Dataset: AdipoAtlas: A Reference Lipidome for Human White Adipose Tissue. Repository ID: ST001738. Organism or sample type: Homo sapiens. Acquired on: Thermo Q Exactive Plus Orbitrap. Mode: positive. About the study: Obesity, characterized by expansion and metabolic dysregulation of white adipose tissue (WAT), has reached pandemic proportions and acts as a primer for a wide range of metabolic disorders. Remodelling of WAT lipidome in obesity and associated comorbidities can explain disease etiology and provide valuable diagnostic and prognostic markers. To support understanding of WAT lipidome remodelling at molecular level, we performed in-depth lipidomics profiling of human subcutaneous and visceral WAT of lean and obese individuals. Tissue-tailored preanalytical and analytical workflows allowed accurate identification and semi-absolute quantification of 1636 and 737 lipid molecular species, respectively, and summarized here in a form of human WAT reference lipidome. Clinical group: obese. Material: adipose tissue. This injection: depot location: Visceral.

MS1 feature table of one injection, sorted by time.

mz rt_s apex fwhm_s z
167.093 118 2.4e5 5 -
236.149 118 2.3e5 6 -
524.863 118 2.2e5 10 -
296.295 118 1.8e5 11 -
212.092 118 1.7e5 6 -
557.879 119 2.4e5 9 -
322.272 120 5.5e5 10 -
512.845 120 1.9e5 11 -
416.230 120 2.5e5 10 -
165.051 121 2.0e6 7 -
264.232 121 8.8e5 9 1
214.161 121 5.0e5 9 -
362.241 121 4.7e5 23 -
180.087 121 4.0e5 52 -
326.306 121 3.6e5 9 -
825.067 121 3.6e5 13 -
507.871 121 3.3e5 9 -
182.032 121 3.2e5 23 -
524.361 121 3.0e5 12 -
270.270 121 3.0e5 9 -
544.365 121 2.4e5 12 -
385.317 121 2.3e5 15 -
839.083 121 2.3e5 18 -
265.253 121 2.3e5 8 -
571.391 121 1.8e5 21 -
606.414 121 1.7e5 18 -
171.102 121 1.2e6 5 -
288.281 121 8.6e5 10 -
535.400 121 6.0e5 7 -
286.265 121 4.1e5 6 -
252.269 121 4.0e5 7 -
320.958 121 2.5e5 26 -
515.362 121 2.0e5 10 -
242.131 122 2.5e5 7 -
311.194 122 2.0e5 13 -
203.184 122 2.1e6 4 -
191.103 122 1.1e6 14 -
284.259 122 6.8e5 10 -
286.282 122 3.0e5 8 -
308.256 122 2.4e5 7 -
281.436 122 1.9e5 7 -
290.297 122 1.8e5 50 -
374.578 123 4.6e5 8 3
172.105 123 2.2e5 8 -
817.069 123 2.0e5 7 -
824.565 123 4.1e5 32 1
301.286 123 3.3e5 7 -
237.135 123 2.2e5 20 -
364.269 124 1.0e6 7 1
194.140 124 7.4e5 11 -
155.129 124 5.1e5 24 -
208.156 124 3.1e5 9 -
670.463 124 3.0e5 10 2
347.243 124 2.9e5 7 -
218.140 124 2.8e5 12 -
247.167 124 2.5e5 6 -
280.264 124 2.4e5 13 -
196.156 124 2.3e5 13 -
561.364 124 2.2e5 8 -
258.146 124 2.1e5 12 -
287.271 124 1.9e5 9 -
185.081 124 1.8e5 9 -
171.102 124 1.6e6 3 -
281.185 124 4.1e5 4 -
227.201 124 3.8e5 8 -
336.568 124 2.7e5 3 -
198.076 124 2.7e5 14 -
550.388 124 1.8e5 12 -
293.693 124 1.7e5 8 -
165.114 125 1.5e6 5 -
158.154 125 1.5e6 301 -
167.129 125 1.0e6 13 -
175.098 125 4.3e5 8 -
369.225 125 3.6e5 7 -
204.187 125 2.0e5 6 -
235.167 125 1.9e5 7 -
205.048 125 1.7e5 37 -
251.135 125 1.1e6 15 -
606.360 125 5.3e5 16 -
272.259 125 4.9e5 10 -
230.102 125 3.8e5 6 -
211.094 125 3.1e5 11 -
399.333 125 1.9e5 10 -
561.866 125 1.8e5 6 -
156.077 126 2.5e5 6 -
165.114 126 2.1e6 8 -
192.124 126 1.3e6 11 -
609.309 126 9.8e5 17 1
161.082 126 6.9e5 5 -
204.125 126 6.7e5 11 -
179.129 126 6.5e5 7 -
167.093 126 5.1e5 12 -
181.108 126 5.1e5 7 -
202.109 126 5.0e5 9 -
188.093 126 4.1e5 5 -
206.104 126 3.4e5 6 -
229.120 126 3.3e5 9 -
216.124 126 2.9e5 6 -
215.104 126 2.9e5 6 -
166.109 126 2.5e5 7 -
